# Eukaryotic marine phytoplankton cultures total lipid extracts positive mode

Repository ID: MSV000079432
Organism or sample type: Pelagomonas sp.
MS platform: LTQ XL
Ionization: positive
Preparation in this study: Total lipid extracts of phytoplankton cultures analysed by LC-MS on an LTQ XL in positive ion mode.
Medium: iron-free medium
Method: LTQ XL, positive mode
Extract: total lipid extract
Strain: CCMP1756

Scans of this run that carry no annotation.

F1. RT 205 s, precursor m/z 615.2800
mzs: [481.273, 555.264, 582.482, 583.304, 584.288]
intensities: [0.14, 0.71, 0.12, 1.00, 0.04]

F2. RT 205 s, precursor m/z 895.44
mzs: [555.303, 556.300, 557.316, 583.302, 584.318, 585.293, 614.348, 615.290, 616.299, 617.286, 833.337, 834.350]
intensities: [0.19, 0.11, 0.07, 0.23, 0.13, 0.07, 0.17, 1.00, 0.55, 0.21, 0.03, 0.04]

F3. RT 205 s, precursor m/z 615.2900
mzs: [481.320, 482.279, 483.349, 555.286, 556.311, 582.544, 583.291, 584.348]
intensities: [0.14, 0.09, 0.04, 0.78, 0.35, 0.13, 1.00, 0.46]

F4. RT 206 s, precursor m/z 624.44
mzs: [177.027, 221.168, 239.069, 241.259, 273.059, 283.240, 327.263, 331.225, 333.254, 335.315, 467.239, 468.419, 589.465, 607.370]
intensities: [0.09, 0.12, 0.12, 0.06, 0.15, 0.11, 1.00, 0.19, 0.51, 0.07, 0.92, 0.11, 0.46, 0.66]

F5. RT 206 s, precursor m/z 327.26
mzs: [132.951, 176.995, 178.200, 221.120, 239.162, 283.115, 309.152]
intensities: [1.00, 0.42, 0.04, 0.21, 0.17, 0.17, 0.07]

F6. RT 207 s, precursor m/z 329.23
mzs: [180.070, 213.177, 228.185, 236.209, 237.159, 244.092, 245.124, 252.257, 297.225, 298.278, 314.283]
intensities: [0.34, 0.05, 0.05, 0.03, 1.00, 0.71, 0.64, 0.03, 0.39, 0.31, 0.03]

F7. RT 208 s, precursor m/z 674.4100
mzs: [199.113, 214.089, 215.192, 299.186]
intensities: [0.06, 0.26, 0.05, 1.00]

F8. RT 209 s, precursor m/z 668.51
mzs: [221.056, 223.220, 265.088, 273.081, 283.220, 309.013, 327.277, 371.216, 372.250, 423.135, 511.267, 512.290, 651.189, 652.352]
intensities: [0.15, 0.04, 0.08, 0.11, 0.10, 0.06, 0.13, 1.00, 0.10, 0.04, 0.86, 0.18, 0.12, 0.04]

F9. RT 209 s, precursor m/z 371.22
mzs: [131.071, 132.953, 177.003, 195.131, 221.161, 265.161, 283.239, 327.206, 353.102]
intensities: [0.05, 1.00, 0.93, 0.04, 0.23, 0.13, 0.41, 0.53, 0.17]

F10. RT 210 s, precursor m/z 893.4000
mzs: [555.281, 556.272, 583.260, 584.355, 614.402, 615.271, 616.343, 833.392]
intensities: [0.35, 0.04, 0.36, 0.03, 0.29, 1.00, 0.06, 0.06]

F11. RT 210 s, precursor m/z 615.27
mzs: [481.320, 555.227, 556.307, 582.395, 583.254, 584.236]
intensities: [0.21, 0.91, 0.08, 0.13, 1.00, 0.09]

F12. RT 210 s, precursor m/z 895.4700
mzs: [555.275, 556.310, 557.336, 583.234, 584.299, 585.286, 614.476, 615.276, 616.249, 617.342, 833.435, 834.441]
intensities: [0.18, 0.11, 0.06, 0.26, 0.15, 0.08, 0.27, 1.00, 0.59, 0.22, 0.04, 0.03]

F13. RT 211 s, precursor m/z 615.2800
mzs: [481.253, 482.288, 483.354, 555.300, 556.389, 582.352, 583.289, 584.336]
intensities: [0.15, 0.08, 0.04, 0.75, 0.37, 0.08, 1.00, 0.46]

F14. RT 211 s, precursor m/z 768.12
mzs: [283.239, 309.315, 327.361, 371.299, 372.335, 376.332, 392.274, 393.218, 720.518, 732.932, 748.603, 749.613, 750.459, 751.273]
intensities: [0.17, 0.11, 0.14, 1.00, 0.17, 0.98, 0.28, 0.78, 0.22, 0.11, 0.48, 0.57, 0.29, 0.86]

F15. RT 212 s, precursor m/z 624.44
mzs: [221.022, 239.185, 259.180, 273.201, 283.158, 327.193, 331.291, 333.231, 453.416, 467.288, 468.269, 481.276, 589.486, 607.437]
intensities: [0.12, 0.10, 0.09, 0.13, 0.11, 1.00, 0.10, 0.46, 0.10, 1.00, 0.12, 0.09, 0.37, 0.56]

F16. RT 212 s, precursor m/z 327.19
mzs: [133.000, 177.009, 195.209, 221.100, 239.096, 265.189, 283.135]
intensities: [1.00, 0.54, 0.04, 0.25, 0.27, 0.05, 0.15]

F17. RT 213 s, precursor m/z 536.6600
mzs: [239.175, 284.303, 285.345, 327.267, 365.227, 366.268, 367.326, 379.258, 380.230, 451.503, 452.369, 519.250, 520.154, 536.660]
intensities: [0.35, 1.00, 0.16, 0.03, 0.12, 0.06, 0.03, 0.54, 0.12, 0.04, 0.05, 0.27, 0.04, 0.05]

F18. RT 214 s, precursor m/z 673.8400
mzs: [199.019, 214.061, 215.190, 297.237, 299.166, 376.282, 533.369]
intensities: [0.06, 0.30, 0.06, 0.08, 1.00, 0.04, 0.07]

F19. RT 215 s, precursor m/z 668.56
mzs: [221.104, 265.179, 267.250, 273.063, 283.219, 327.259, 353.189, 371.209, 372.327, 423.407, 467.221, 511.296, 512.369, 651.336]
intensities: [0.12, 0.06, 0.03, 0.09, 0.09, 0.10, 0.04, 1.00, 0.12, 0.04, 0.06, 0.77, 0.20, 0.09]

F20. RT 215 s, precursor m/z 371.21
mzs: [133.023, 177.109, 177.924, 221.081, 239.034, 265.148, 283.175, 309.266, 327.085, 353.387]
intensities: [1.00, 0.80, 0.04, 0.38, 0.08, 0.31, 0.44, 0.07, 0.28, 0.13]

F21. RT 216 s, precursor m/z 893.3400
mzs: [555.255, 583.310, 613.393, 614.389, 615.260, 833.434]
intensities: [0.32, 0.34, 0.03, 0.32, 1.00, 0.06]

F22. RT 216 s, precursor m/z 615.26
mzs: [481.268, 555.252, 582.524, 583.281]
intensities: [0.20, 0.82, 0.18, 1.00]

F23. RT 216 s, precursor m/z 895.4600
mzs: [555.263, 556.322, 557.339, 583.254, 584.304, 585.341, 614.497, 615.279, 616.275, 617.292, 833.496, 834.567]
intensities: [0.18, 0.12, 0.07, 0.23, 0.14, 0.08, 0.25, 1.00, 0.60, 0.22, 0.04, 0.03]

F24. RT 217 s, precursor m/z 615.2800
mzs: [481.260, 482.292, 483.272, 555.259, 556.349, 582.536, 583.269, 584.293]
intensities: [0.16, 0.07, 0.04, 0.76, 0.36, 0.16, 1.00, 0.42]

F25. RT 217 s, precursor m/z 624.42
mzs: [177.050, 221.082, 259.203, 273.212, 283.207, 327.205, 331.300, 333.314, 453.364, 467.373, 481.307, 564.475, 589.530, 607.464]
intensities: [0.08, 0.19, 0.09, 0.15, 0.10, 0.98, 0.08, 0.27, 0.10, 1.00, 0.08, 0.23, 0.22, 0.54]

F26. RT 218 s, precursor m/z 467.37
mzs: [133.164, 177.028, 184.903, 221.108, 239.127, 265.107, 273.178, 327.181, 328.131, 380.177, 423.198]
intensities: [0.05, 0.13, 0.05, 0.09, 0.06, 0.03, 0.13, 1.00, 0.05, 0.03, 0.05]

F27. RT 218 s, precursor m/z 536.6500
mzs: [239.196, 284.293, 327.324, 365.336, 366.305, 379.254, 380.393, 518.650, 519.359, 520.437]
intensities: [0.15, 1.00, 0.04, 0.08, 0.05, 0.30, 0.05, 0.06, 0.13, 0.03]

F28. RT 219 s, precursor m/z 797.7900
mzs: [371.225, 411.504, 415.181, 416.241, 417.427, 421.510, 469.443, 551.555, 622.555, 624.571, 720.678, 736.652, 779.660, 780.413]
intensities: [0.10, 0.07, 1.00, 0.34, 0.09, 0.09, 0.07, 0.08, 0.07, 0.12, 0.06, 0.18, 0.07, 0.07]

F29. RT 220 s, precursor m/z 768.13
mzs: [255.253, 283.116, 371.245, 376.336, 391.316, 392.756, 393.465, 415.214, 523.500, 720.701, 748.435, 749.452, 751.011, 766.552]
intensities: [0.27, 0.20, 0.79, 1.00, 0.16, 0.70, 0.24, 0.11, 0.14, 0.29, 0.30, 0.34, 0.84, 0.36]

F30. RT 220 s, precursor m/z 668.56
mzs: [221.142, 223.060, 229.053, 239.262, 265.204, 273.123, 283.102, 309.128, 327.270, 371.226, 372.243, 511.292, 512.374, 651.348]
intensities: [0.13, 0.04, 0.04, 0.03, 0.10, 0.14, 0.12, 0.04, 0.15, 1.00, 0.13, 0.93, 0.20, 0.10]
